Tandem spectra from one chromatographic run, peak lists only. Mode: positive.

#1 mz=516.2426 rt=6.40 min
516.246:100 413.181:4 352.170:9 351.167:41 336.139:13 335.136:51 309.158:3 293.134:3 292.129:3 186.090:13

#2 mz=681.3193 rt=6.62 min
681.324:100 516.244:8 501.216:6 500.214:17 352.172:5 351.166:17 336.144:5 335.137:9 186.089:5

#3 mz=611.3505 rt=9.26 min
318.176:8 317.172:56 300.165:18 299.161:100 261.108:5

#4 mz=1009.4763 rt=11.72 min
1009.482:100 1007.474:6 788.393:12 226.952:5

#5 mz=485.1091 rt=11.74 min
485.112:100 283.049:12 282.052:22 281.051:13 225.060:6 225.042:6 224.063:11 223.064:8 208.036:11 207.032:12

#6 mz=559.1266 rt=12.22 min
559.130:100 357.067:6 356.070:6 355.069:7 282.053:6 281.051:7 268.000:7 266.999:7 223.064:9 207.033:6

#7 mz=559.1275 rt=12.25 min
559.130:100 357.069:7 356.069:11 282.052:8 281.051:12 268.996:7 267.998:8 266.999:14 225.061:8 207.034:9

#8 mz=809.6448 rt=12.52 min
698.613:51 697.613:38 461.329:41 446.336:40 445.334:100 200.951:50

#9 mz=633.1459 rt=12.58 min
633.149:100 357.068:7 356.071:9 355.069:14 341.018:6 281.051:7 268.000:5 266.999:10 223.064:7 207.033:6

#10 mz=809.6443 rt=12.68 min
807.381:100 769.669:73 698.614:63 445.335:75 437.227:65 194.053:64

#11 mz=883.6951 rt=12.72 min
883.700:100 881.704:31 809.647:5 226.951:9 200.951:5 158.965:5

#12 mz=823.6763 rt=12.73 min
823.680:100 771.674:3 437.229:4 200.952:2

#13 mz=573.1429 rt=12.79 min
573.146:100 355.070:8 283.049:12 282.052:12 281.050:18 239.078:8 238.080:7 237.079:21 223.064:8 207.033:7

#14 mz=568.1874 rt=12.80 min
356.068:21 355.069:59 341.017:17 282.051:32 281.051:100 266.999:45 238.079:30 237.079:95 223.063:33 207.033:32

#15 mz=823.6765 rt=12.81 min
823.680:100 770.674:2 352.915:2 226.951:2 200.953:3

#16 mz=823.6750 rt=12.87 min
823.681:100 821.388:2 411.185:2 352.916:1 301.209:1 226.951:2 200.954:3

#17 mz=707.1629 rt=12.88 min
707.168:100 357.067:7 356.070:9 355.070:14 343.015:5 342.018:5 341.018:10 281.052:9 266.999:8 223.064:6

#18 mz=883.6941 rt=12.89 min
883.701:100 881.704:42 880.696:4 336.926:5 226.952:5 200.952:11

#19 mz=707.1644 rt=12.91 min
707.167:100 357.068:7 356.070:9 355.069:15 342.017:6 341.017:9 281.051:8 266.999:8 223.064:6 207.034:4

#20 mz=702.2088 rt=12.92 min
429.089:15 357.067:22 356.071:31 355.070:100 342.017:21 341.017:61 281.051:55 266.999:37 223.064:31 207.033:23

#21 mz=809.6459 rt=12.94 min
771.668:52 770.677:68 698.617:60 446.335:92 445.333:100 336.925:49 200.953:60

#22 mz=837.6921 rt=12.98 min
837.697:100 786.693:5 785.691:9 784.690:13 783.690:14 407.183:2 226.953:2 200.953:2 179.002:1 158.967:1

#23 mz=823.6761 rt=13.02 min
823.680:100 771.673:2 770.673:1 769.672:2 672.829:1 423.211:1 422.201:1 421.196:2 407.185:1 352.916:1

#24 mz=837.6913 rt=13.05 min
837.695:100 787.695:2 786.691:4 785.689:9 784.691:17 783.690:12 447.273:2 414.268:3 413.264:7 158.965:2

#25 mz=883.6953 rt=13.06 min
883.701:100 881.703:65 771.675:7 414.268:6 413.266:25 226.951:10

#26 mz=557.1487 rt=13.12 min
557.151:100 357.067:8 356.071:9 355.069:7 283.048:8 282.051:7 281.051:9 223.065:7 216.942:7 207.033:8

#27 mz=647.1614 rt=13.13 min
647.165:100 357.067:11 356.070:18 355.069:17 342.018:6 282.051:7 281.052:6 266.999:10 237.080:12 174.955:6

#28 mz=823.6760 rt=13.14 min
823.681:100 808.186:1 807.185:2 772.669:1 771.674:1 770.677:2 769.675:2 355.069:1 352.914:1 226.952:1

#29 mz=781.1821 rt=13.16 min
781.186:100 357.068:7 356.071:9 355.069:21 342.018:4 341.017:9 282.051:5 281.051:12 266.999:7 223.064:5

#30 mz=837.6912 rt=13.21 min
837.696:100 787.692:1 786.691:6 785.692:10 784.691:15 783.689:14 281.050:1 226.954:1 200.952:1 179.003:1

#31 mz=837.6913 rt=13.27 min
837.696:100 787.693:1 786.692:5 785.691:9 784.690:17 783.689:12 226.953:2

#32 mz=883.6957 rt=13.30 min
883.701:100 881.704:67 880.714:5 811.669:3 783.691:4 771.665:4 519.390:4 336.927:5 226.952:5 200.953:4

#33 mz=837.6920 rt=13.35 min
837.697:100 787.692:1 786.692:3 785.691:10 784.807:1 784.690:16 783.689:15 226.952:1 200.952:1 179.003:1

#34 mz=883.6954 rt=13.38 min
883.701:100 881.826:4 881.703:59 783.688:5 226.951:5 200.954:3

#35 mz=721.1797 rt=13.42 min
721.183:100 357.068:10 356.069:9 355.069:18 343.015:10 342.019:9 341.018:17 266.999:7 238.080:9 237.080:15

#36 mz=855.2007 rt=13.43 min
855.204:100 357.067:11 356.069:15 355.069:28 342.017:6 341.018:12 282.052:4 281.051:11 266.999:9 223.064:4

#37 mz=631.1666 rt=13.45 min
631.170:100 357.067:8 356.071:11 355.070:14 341.017:5 282.051:6 281.051:10 266.999:10 223.064:8 207.034:7

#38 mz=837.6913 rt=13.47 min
837.696:100 787.688:1 786.693:3 785.690:10 784.817:1 784.690:21 783.688:12 441.294:1 226.952:2 179.002:2

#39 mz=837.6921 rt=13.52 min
837.696:100 787.695:1 786.692:4 785.692:13 784.691:17 783.687:14 441.293:1 226.952:1 200.951:1 179.003:1

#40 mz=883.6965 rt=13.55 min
883.701:100 881.703:46 880.708:3 810.665:3 772.668:3 771.673:4 519.385:2 226.953:6 200.952:2 158.965:2

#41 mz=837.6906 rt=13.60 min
837.695:100 797.705:1 787.697:1 786.691:5 785.690:10 784.691:16 783.687:14 532.406:1 531.405:1 179.003:1

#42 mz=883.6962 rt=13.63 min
883.702:100 881.706:63 783.690:6 773.674:3 772.677:4 771.674:4 614.858:3 478.879:3 226.950:3 200.953:5

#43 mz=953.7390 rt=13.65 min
953.745:100 951.872:2 530.430:2 529.429:2 445.333:4 297.298:2 238.079:3 237.080:14 226.951:4 200.954:2

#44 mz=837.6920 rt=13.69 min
837.697:100 835.559:1 787.689:1 786.692:3 785.690:10 784.692:17 783.689:18 226.952:1 200.954:1 179.002:1

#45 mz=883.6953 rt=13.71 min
883.702:100 881.704:54 811.670:3 783.685:3 772.671:5 771.682:4 478.876:3 355.069:4 341.016:4 226.952:3

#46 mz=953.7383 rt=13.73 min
953.744:100 951.872:3 601.484:3 529.428:3 311.313:5 297.297:6 267.034:3 237.079:11 193.017:3 179.001:4

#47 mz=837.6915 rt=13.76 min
837.696:100 835.549:1 787.693:1 786.689:5 785.691:11 784.690:23 783.688:18 226.951:2 179.002:1 158.965:1

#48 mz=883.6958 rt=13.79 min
883.700:100 881.704:47 811.669:3 783.691:5 771.675:4 599.871:3 529.425:3 226.951:3

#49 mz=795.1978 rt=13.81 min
795.201:100 357.069:11 356.070:24 355.069:31 342.018:12 341.018:28 282.052:10 281.051:18 266.999:15 237.079:22

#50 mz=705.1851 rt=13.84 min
705.189:100 357.067:12 356.070:15 355.070:21 342.019:7 341.018:10 282.052:7 281.051:14 266.999:15 223.064:7

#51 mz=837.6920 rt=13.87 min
837.696:100 787.695:2 786.691:5 785.690:12 784.691:20 783.689:15 226.952:1 179.002:1

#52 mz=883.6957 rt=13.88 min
883.701:100 881.705:41 783.690:3 772.675:2 537.398:2 519.387:3 478.882:2 226.951:4 200.956:3 158.967:2

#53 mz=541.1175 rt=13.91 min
541.121:100 328.963:2 327.966:2 326.967:3 299.062:2 284.049:2 283.049:10 282.052:13 281.052:15 147.068:6

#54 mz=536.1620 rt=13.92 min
415.036:9 341.018:10 327.966:6 326.966:19 299.062:11 283.049:11 282.052:26 281.052:100 221.085:9 147.068:20

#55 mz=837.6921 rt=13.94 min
837.697:100 787.697:1 786.695:4 785.691:7 784.692:14 783.690:13 356.074:2 355.069:2 282.052:1 281.051:2

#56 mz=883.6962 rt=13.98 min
883.702:100 881.706:49 880.707:3 879.747:3 869.377:4 751.291:3 445.326:3 395.238:3 226.952:4 200.954:5

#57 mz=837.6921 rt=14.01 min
837.697:100 786.691:6 785.693:11 784.691:15 783.687:17 357.067:8 356.070:7 355.069:13 281.051:11 221.085:7

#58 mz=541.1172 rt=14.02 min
541.121:100 417.037:5 326.964:9 299.061:5 283.048:15 282.051:12 281.051:18 200.954:15 174.955:5 147.067:7

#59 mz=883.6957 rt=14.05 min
883.702:100 881.705:46 783.688:3 751.293:3 673.241:3 633.214:3 395.241:3 381.164:2 341.127:3 200.954:3

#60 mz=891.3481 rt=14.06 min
891.355:100 886.706:5 885.702:3 823.678:5 786.698:2 785.692:5 784.689:10 783.689:15 415.142:6 226.950:3

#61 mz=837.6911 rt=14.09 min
837.698:100 785.692:10 784.692:19 783.689:16 357.067:5 356.071:6 355.070:10 281.051:9 267.000:4 221.085:5

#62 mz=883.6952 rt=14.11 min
883.701:100 881.706:52 810.661:3 783.687:5 773.669:3 771.674:3 519.380:3 478.879:3 242.939:2 226.951:3

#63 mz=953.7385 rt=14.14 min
953.744:100 949.728:2 530.429:4 529.426:4 311.311:3 298.303:3 297.298:5 237.079:4 226.951:3 200.953:3

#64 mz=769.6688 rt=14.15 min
769.673:64 417.268:12 263.095:15 250.082:7 249.080:20 194.997:15 180.999:10 180.002:19 179.002:100 164.987:35

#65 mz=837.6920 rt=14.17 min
837.697:100 786.693:6 785.693:13 784.692:21 783.689:19 357.067:4 356.071:4 355.069:6 282.051:3 281.050:4

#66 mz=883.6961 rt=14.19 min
883.702:100 881.704:68 880.706:4 783.689:4 530.428:2 519.385:3 478.879:3 226.954:3 200.952:2 158.965:2

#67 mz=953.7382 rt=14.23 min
953.744:100 698.621:4 530.433:3 529.425:4 315.308:3 311.310:3 298.299:4 297.296:4 193.053:4 180.003:3

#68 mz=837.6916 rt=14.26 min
837.697:100 786.693:6 785.691:12 784.690:17 783.688:16 356.068:1 355.069:2 283.049:2 281.051:2 221.084:2

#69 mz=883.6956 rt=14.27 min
883.702:100 881.704:41 810.663:2 783.694:4 772.673:3 771.673:3 519.387:4 226.953:3 200.951:4 158.966:2

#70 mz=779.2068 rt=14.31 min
779.210:100 777.227:37 357.067:16 356.070:23 355.070:32 342.017:11 341.017:15 281.051:19 266.999:16 221.085:13

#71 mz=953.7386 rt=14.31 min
953.745:100 950.740:2 530.431:3 529.432:2 431.283:2 315.308:2 299.302:2 297.297:3 226.949:5 158.965:2

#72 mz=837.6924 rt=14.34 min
837.697:100 787.694:2 786.693:5 785.692:11 784.691:17 783.689:20 357.068:1 263.095:1 221.086:1 179.003:1

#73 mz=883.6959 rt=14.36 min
883.702:100 881.705:60 880.714:3 810.681:3 783.690:2 772.674:5 771.683:3 520.385:2 200.953:2

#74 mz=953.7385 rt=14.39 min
953.744:100 529.429:3 445.336:3 311.313:4 297.297:4 277.146:2 226.951:4 200.954:3 193.053:3 179.003:4

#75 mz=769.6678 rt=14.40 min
769.674:65 281.051:28 221.085:65 207.034:35 194.996:16 180.999:16 180.003:18 179.002:100 164.987:30 147.068:23

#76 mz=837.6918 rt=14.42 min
837.696:100 787.693:2 786.692:6 785.691:14 784.689:18 783.688:16 355.067:2 226.951:1 221.086:1 179.002:1

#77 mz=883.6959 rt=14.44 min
883.701:100 881.705:47 811.667:2 783.688:5 773.669:2 772.670:4 771.667:2 529.425:2 478.877:2 226.951:3

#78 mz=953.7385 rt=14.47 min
953.744:100 530.427:2 529.432:4 446.335:3 315.306:4 297.296:4 277.145:2 226.951:4 200.953:4 193.054:2

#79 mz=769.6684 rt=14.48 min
769.674:65 417.268:14 281.051:10 263.094:11 249.080:17 221.085:24 194.996:16 180.002:16 179.002:100 164.987:25

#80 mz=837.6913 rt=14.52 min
837.697:100 786.693:6 785.691:12 784.690:19 783.689:16 357.064:1 356.073:1 355.070:1 282.049:1 221.083:1

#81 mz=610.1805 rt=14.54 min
400.984:19 357.068:15 356.070:30 355.070:100 282.052:10 281.051:42 268.000:12 266.999:63 221.085:48 147.068:15

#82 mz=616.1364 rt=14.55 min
616.139:100 357.068:11 356.070:11 355.070:10 283.049:6 281.051:6 268.997:8 267.999:6 267.000:10 221.085:9

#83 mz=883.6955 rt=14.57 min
883.701:100 881.874:2 881.704:55 880.701:2 783.689:3 773.682:2 772.670:2 771.673:2 478.880:2 200.953:2

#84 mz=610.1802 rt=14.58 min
400.984:22 357.068:19 356.070:28 355.069:100 282.052:13 281.051:43 268.000:14 266.999:70 221.085:58 147.068:14

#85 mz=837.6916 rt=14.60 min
837.697:100 787.697:2 786.692:6 785.691:12 784.692:19 783.688:20 531.402:1 343.014:1 179.003:2 158.967:1

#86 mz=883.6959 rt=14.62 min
883.702:100 881.705:45 880.709:2 783.690:4 771.671:3 519.385:2 478.881:2 435.298:2 226.951:4 200.952:2

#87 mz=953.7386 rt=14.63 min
953.746:100 698.612:3 445.336:4 315.309:3 311.312:4 297.297:7 277.148:2 226.951:3 200.953:3 179.002:3

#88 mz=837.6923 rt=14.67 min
837.696:100 787.697:2 786.691:5 785.691:12 784.691:19 783.689:19 281.051:1 179.003:1

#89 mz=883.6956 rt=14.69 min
883.701:100 881.704:63 880.754:2 880.706:4 783.687:4 772.676:2 771.672:5 478.881:3 268.109:2 226.953:2

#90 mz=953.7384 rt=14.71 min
953.745:100 951.869:2 697.609:3 530.433:3 529.426:4 445.331:3 311.312:4 297.297:4 263.095:2 179.002:5

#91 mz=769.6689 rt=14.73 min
769.674:78 417.266:22 281.050:10 263.095:17 249.080:16 221.084:16 194.997:16 180.003:19 179.002:100 164.987:27

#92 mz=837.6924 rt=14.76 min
837.697:100 788.689:1 787.694:1 786.693:5 785.693:11 784.691:19 783.689:18 531.407:1 200.953:1 179.002:1

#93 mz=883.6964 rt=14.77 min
883.701:100 881.705:61 783.687:6 772.671:4 771.672:3 521.384:3 519.384:3 226.952:2 200.954:3 193.053:2

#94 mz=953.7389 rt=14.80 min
953.744:100 529.428:2 519.323:2 312.314:2 311.312:4 298.301:2 297.297:5 226.952:3 200.953:3 179.002:2

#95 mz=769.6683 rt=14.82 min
769.674:64 417.266:17 263.094:20 249.079:17 221.085:12 194.997:16 181.000:12 180.002:12 179.003:100 164.987:33

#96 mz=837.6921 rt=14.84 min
837.697:100 787.688:2 786.690:6 785.692:11 784.796:1 784.693:18 783.688:14 531.407:1 263.096:1 179.002:1

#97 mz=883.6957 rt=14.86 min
883.701:100 881.704:50 880.708:2 783.689:4 771.671:2 519.387:2 226.952:4 200.955:2 183.015:2 179.002:2

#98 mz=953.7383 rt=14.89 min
953.745:100 951.874:3 531.428:3 530.428:3 447.341:2 445.333:3 298.302:4 297.296:5 267.037:2 226.951:5

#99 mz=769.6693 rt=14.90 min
769.673:68 417.266:19 263.096:11 250.079:9 249.079:16 194.997:23 180.981:8 180.002:19 179.002:100 164.987:27

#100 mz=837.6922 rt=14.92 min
837.697:100 787.691:1 786.693:6 785.692:13 784.777:1 784.691:22 783.689:18 532.409:1 263.096:1 179.003:1

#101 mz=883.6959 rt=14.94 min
883.702:100 881.704:47 810.672:3 783.687:5 773.677:3 772.670:2 771.671:3 478.879:3 200.951:3 179.003:3

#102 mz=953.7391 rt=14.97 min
953.744:100 951.737:3 698.616:3 601.491:2 530.431:2 529.429:2 311.312:4 298.299:3 297.297:6 226.951:4

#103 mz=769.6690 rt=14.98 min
769.672:58 431.283:8 417.265:16 263.094:12 249.080:14 194.998:11 180.999:12 180.002:17 179.002:100 164.987:21

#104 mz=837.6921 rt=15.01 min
837.697:100 787.693:2 786.690:7 785.691:15 784.691:21 783.688:22 531.412:1 226.951:1 200.952:1 179.003:2

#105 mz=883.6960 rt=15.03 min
883.702:100 881.705:51 783.687:3 772.673:2 771.670:3 519.392:2 478.878:2 226.949:3 200.955:2 193.052:2

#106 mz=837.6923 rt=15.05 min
837.696:100 788.687:1 787.693:1 786.690:6 785.693:16 784.691:20 783.689:17 531.404:1 431.285:1 200.954:1

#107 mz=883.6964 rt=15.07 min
883.701:100 881.703:55 783.690:2 772.668:2 771.667:3 537.396:2 529.432:3 200.952:3 193.054:2

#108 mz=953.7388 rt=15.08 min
953.745:100 546.864:2 530.432:3 519.318:2 446.336:3 445.336:2 311.312:3 298.299:4 297.298:7 277.149:4

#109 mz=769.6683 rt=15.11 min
769.674:69 435.279:6 417.267:19 263.095:19 249.080:23 194.997:18 180.999:13 180.003:16 179.002:100 164.987:25

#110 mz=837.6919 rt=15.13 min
837.698:100 787.693:3 786.693:7 785.693:14 784.691:21 783.805:1 783.690:18 533.407:1 200.953:1 179.003:2

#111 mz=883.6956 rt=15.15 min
883.701:100 881.704:48 880.746:2 783.689:3 772.670:3 771.675:3 519.394:2 277.146:2 226.951:2 200.952:2

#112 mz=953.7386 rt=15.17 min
953.744:100 601.484:2 547.431:2 530.430:3 445.335:3 311.314:4 297.297:5 226.952:3 193.054:3 193.020:2

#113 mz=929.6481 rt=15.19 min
929.654:100 927.720:5 381.387:4 361.239:4 277.146:4 226.952:6 213.203:6 203.130:5 200.954:6 193.055:5

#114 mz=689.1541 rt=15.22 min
689.158:100 357.068:4 355.070:6 343.015:10 342.018:10 341.017:20 281.052:4 266.999:5 221.085:10 207.033:7

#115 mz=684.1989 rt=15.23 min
429.088:23 355.069:36 343.015:16 342.018:27 341.017:100 281.051:22 266.999:16 221.085:34 207.033:23 147.068:15

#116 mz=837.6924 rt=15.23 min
837.697:100 787.688:1 786.691:6 785.690:10 784.691:19 783.687:20 532.406:1 200.951:1 179.003:1

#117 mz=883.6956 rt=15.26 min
883.702:100 881.705:51 811.665:3 783.690:3 772.675:3 478.882:3 410.893:3 277.150:2 267.106:3 200.953:3

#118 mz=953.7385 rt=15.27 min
953.745:100 949.823:2 529.428:5 311.311:6 298.300:3 297.298:3 277.149:4 226.951:4 200.955:3 158.965:3

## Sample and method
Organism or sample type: Streptomyces
Mass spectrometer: Bruker maXis ESI Quadrupole TOF
Study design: Extracts of many Streptomyces strains, mostly insect-associated, were profiled by untargeted LC-MS metabolomics to compare chemical diversity. Each run is a different strain grown on agar, so the design is a strain survey without defined replicate groups.
Sample: medium: YPM agar; material: agar culture extract; extract: methanol, solid phase extraction
